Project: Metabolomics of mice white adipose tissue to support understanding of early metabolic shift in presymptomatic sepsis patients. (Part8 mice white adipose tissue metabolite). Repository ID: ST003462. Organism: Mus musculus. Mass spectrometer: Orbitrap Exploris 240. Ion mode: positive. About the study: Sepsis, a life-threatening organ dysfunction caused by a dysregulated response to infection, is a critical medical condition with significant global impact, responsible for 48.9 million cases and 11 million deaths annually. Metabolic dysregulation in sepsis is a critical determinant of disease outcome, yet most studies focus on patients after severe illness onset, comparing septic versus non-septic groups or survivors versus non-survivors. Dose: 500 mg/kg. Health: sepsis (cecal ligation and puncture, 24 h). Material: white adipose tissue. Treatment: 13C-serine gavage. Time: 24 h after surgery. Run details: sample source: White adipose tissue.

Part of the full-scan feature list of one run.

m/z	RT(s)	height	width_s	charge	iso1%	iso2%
105.110	73	7.1e5	3	-	-	-
247.058	73	3.8e5	3	-	-	-
71.073	73	2.9e5	5	-	-	-
102.055	74	1.4e6	4	-	-	-
198.124	74	9.4e5	3	-	-	-
262.103	74	6.8e5	2	-	-	-
153.092	74	5.9e5	3	-	-	-
358.035	74	4.8e5	3	-	-	-
124.087	74	4.8e5	3	-	-	-
247.985	74	4.0e5	3	-	-	-
135.081	74	2.8e5	3	-	-	-
313.310	74	2.6e5	66	-	-	-
172.992	74	1.7e5	7	-	-	-
221.077	74	1.4e5	5	-	-	-
198.097	74	5.8e5	4	-	-	-
76.076	74	2.2e5	4	-	-	-
140.143	74	2.0e5	3	-	-	-
180.087	74	2.0e5	7	-	-	-
86.060	74	1.9e5	3	-	-	-
85.028	74	1.5e5	7	-	-	-
148.114	76	3.4e5	3	-	-	-
160.964	76	3.1e5	3	-	-	-
234.108	76	2.6e5	3	-	-	-
122.027	76	3.4e5	3	-	-	-
227.114	76	3.0e5	3	-	-	-
90.091	76	1.9e5	5	-	-	-
140.068	77	5.4e5	3	-	-	-
156.042	77	4.4e5	5	-	-	-
203.053	77	3.5e5	5	-	-	-
237.181	77	1.6e5	4	-	-	-
119.084	78	8.1e5	4	-	-	-
222.183	78	1.5e5	3	-	-	-
205.082	78	1.4e5	3	-	-	-
176.972	78	2.7e5	42	-	-	-
150.112	78	2.4e5	5	-	-	-
241.130	79	1.3e6	3	1	9	-
159.076	79	5.4e5	3	-	-	-
176.103	79	4.3e5	3	-	-	-
173.042	80	8.0e5	4	-	-	-
363.235	80	3.9e5	3	-	-	-
262.103	80	1.6e5	6	-	-	-
164.128	80	3.6e5	3	-	-	-
168.087	80	2.6e5	3	-	-	-
144.065	80	2.4e5	4	-	-	-
146.081	80	2.3e5	4	-	-	-
259.086	80	1.8e5	3	-	-	-
260.053	81	1.0e6	3	1	10	-
138.055	81	7.1e5	3	-	-	-
465.169	81	5.8e5	3	-	-	-
218.114	81	5.8e5	3	-	-	-
168.066	81	5.6e5	3	-	-	-
222.097	81	4.4e5	3	-	-	-
177.087	81	3.5e5	3	-	-	-
126.055	81	2.1e5	4	-	-	-
198.089	81	2.1e5	3	-	-	-
104.071	82	5.5e5	2	-	-	-
184.073	82	5.2e5	7	-	-	-
90.055	82	4.2e5	4	-	-	-
130.086	82	2.8e5	3	-	-	-
140.118	82	1.9e5	3	-	-	-
115.037	82	7.5e5	3	-	-	-
144.102	82	3.7e5	2	-	-	-
87.044	82	2.7e5	4	-	-	-
116.045	82	2.5e5	3	-	-	-
86.060	82	1.8e5	3	-	-	-
276.167	82	1.6e5	3	-	-	-
192.980	83	6.1e5	3	-	-	-
181.033	83	4.1e5	3	-	-	-
172.166	84	1.0e6	3	-	-	-
111.148	84	1.0e6	3	-	-	-
114.055	84	9.0e5	4	-	-	-
203.086	84	6.1e5	5	-	-	-
288.248	84	5.3e5	3	-	-	-
68.130	84	2.6e5	5	-	-	-
66.116	84	2.2e5	3	-	-	-
275.135	84	1.9e5	3	-	-	-
68.129	84	1.9e5	3	-	-	-
159.946	84	1.4e5	5	-	-	-
68.050	84	1.4e5	5	-	-	-
85.028	84	1.4e6	3	-	-	-
163.110	84	9.1e5	3	-	-	-
279.191	84	5.6e5	3	-	-	-
118.943	84	2.2e5	20	-	-	-
88.076	85	6.4e5	4	-	-	-
188.176	85	5.4e5	3	-	-	-
134.961	85	1.4e5	24	-	-	-
73.969	86	3.5e5	47	-	-	-
257.247	86	1.5e5	292	-	-	-
247.042	86	1.1e6	3	-	-	-
235.092	86	3.9e5	3	-	-	-
224.076	86	3.3e5	3	-	-	-
263.016	86	2.5e5	2	-	-	-
189.039	86	2.3e5	3	-	-	-
76.076	87	1.4e6	3	-	-	-
114.091	87	3.1e5	49	-	-	-
304.161	87	2.6e5	3	-	-	-
278.128	88	3.5e5	3	-	-	-
360.150	88	1.6e5	5	-	-	-
260.053	88	5.9e5	3	1	11	-
215.995	88	5.7e5	3	-	-	-
161.092	88	5.0e5	3	-	-	-
144.065	88	5.0e5	5	-	-	-
162.076	88	4.4e5	3	-	-	-
126.055	88	2.8e5	4	-	-	-
117.068	88	2.6e5	3	-	-	-
221.113	88	2.1e5	3	-	-	-
205.082	88	1.8e5	3	-	-	-
231.134	88	1.4e5	3	-	-	-
465.169	89	7.8e5	3	1	20	-
132.102	89	5.1e5	3	-	-	-
137.071	90	8.8e5	3	1	8	-
168.066	90	4.8e5	5	1	15	-
120.066	90	4.4e5	2	-	-	-
117.075	90	9.1e5	3	1	12	-
115.087	90	1.5e5	4	-	-	-
168.087	90	1.3e5	3	-	-	-
132.069	91	4.0e5	4	-	-	-
584.089	91	1.5e5	5	1	22	-
405.009	91	1.4e5	5	-	-	-
154.059	92	1.4e5	4	-	-	-
447.067	92	2.7e5	3	-	-	-
111.055	92	1.9e5	3	-	-	-
324.059	92	1.5e5	3	-	-	-
147.076	93	9.0e5	3	-	-	-
345.078	93	6.6e5	2	-	-	-
232.002	93	3.3e5	3	-	-	-
102.055	93	2.9e5	3	-	-	-
249.156	93	2.9e5	4	-	-	-
227.126	93	2.2e5	4	-	-	-
115.063	93	2.2e5	2	-	-	-
166.107	93	1.9e5	3	-	-	-
299.055	93	1.6e5	3	-	-	-
87.055	93	1.6e5	3	-	-	-
112.051	93	1.5e5	3	-	-	-
130.050	93	1.5e5	5	-	-	-
272.021	93	1.3e5	2	-	-	-
189.135	94	1.4e6	3	1	7	-
133.074	94	1.3e6	4	1	5	-
219.097	94	1.3e6	2	-	-	-
246.181	94	1.2e6	3	1	10	-
191.103	94	9.1e5	3	-	-	-
201.087	94	8.5e5	4	-	-	-
428.098	94	6.9e5	2	-	-	-
286.105	94	6.6e5	2	-	-	-
249.108	94	6.4e5	2	-	-	-
162.956	94	4.9e5	4	-	-	-
130.086	94	4.0e5	3	-	-	-
83.060	94	3.3e5	3	-	-	-
188.128	94	2.8e5	3	-	-	-
148.060	94	2.7e5	3	-	-	-
220.118	94	2.6e5	3	-	-	-
172.992	94	2.5e5	25	-	-	-
317.193	94	2.5e5	2	-	-	-
244.166	94	2.1e5	2	-	-	-
218.113	94	1.9e5	5	-	-	-
112.087	94	1.9e5	3	-	-	-
163.940	94	1.8e5	5	-	-	-
157.061	94	1.8e5	2	-	-	-
88.022	94	1.6e5	3	-	-	-
241.130	94	1.5e5	3	-	-	-
74.060	94	1.3e5	10	-	-	-
405.198	94	1.3e5	2	-	-	-
80.049	94	3.6e5	3	-	-	-
260.197	95	2.7e5	3	1	10	-
119.959	95	1.7e5	41	-	-	-
215.016	96	4.7e5	4	1	9	-
224.076	96	2.8e5	14	-	-	-
255.145	96	2.1e5	3	-	-	-
242.087	96	1.8e5	11	-	-	-
169.097	96	1.8e5	3	-	-	-
230.990	96	1.6e5	3	-	-	-
193.064	96	1.4e5	4	-	-	-
292.103	96	1.4e5	3	-	-	-
134.118	96	1.2e6	3	1	6	-
521.106	97	7.3e5	3	1	21	57
459.184	97	7.2e5	2	-	-	-
132.102	97	6.0e5	3	1	6	-
361.165	97	5.3e5	3	1	12	-
513.103	97	3.9e5	2	-	-	-
252.078	97	3.8e5	3	-	-	-
302.026	97	3.3e5	3	-	-	-
284.015	97	1.9e5	3	-	-	-
268.052	97	1.4e5	3	-	-	-
127.032	97	1.3e5	3	-	-	-
277.103	98	4.1e5	3	1	10	-
259.092	98	3.1e5	3	1	12	-
292.018	98	2.6e5	5	1	17	48
365.105	98	2.6e5	3	1	14	-
171.076	98	1.6e5	3	-	-	-
246.091	98	1.4e5	4	-	-	-
116.107	99	2.8e5	4	-	-	-
176.128	99	2.3e5	4	-	-	-
90.091	99	1.7e5	4	-	-	-
175.108	100	1.9e5	4	-	-	-
217.068	101	2.3e5	4	-	-	-
217.118	101	1.9e5	4	-	-	-
163.060	101	1.6e5	4	-	-	-
188.115	102	1.1e6	4	2	17	-
375.224	102	7.9e5	4	1	19	-
69.045	102	4.2e5	33	-	-	-
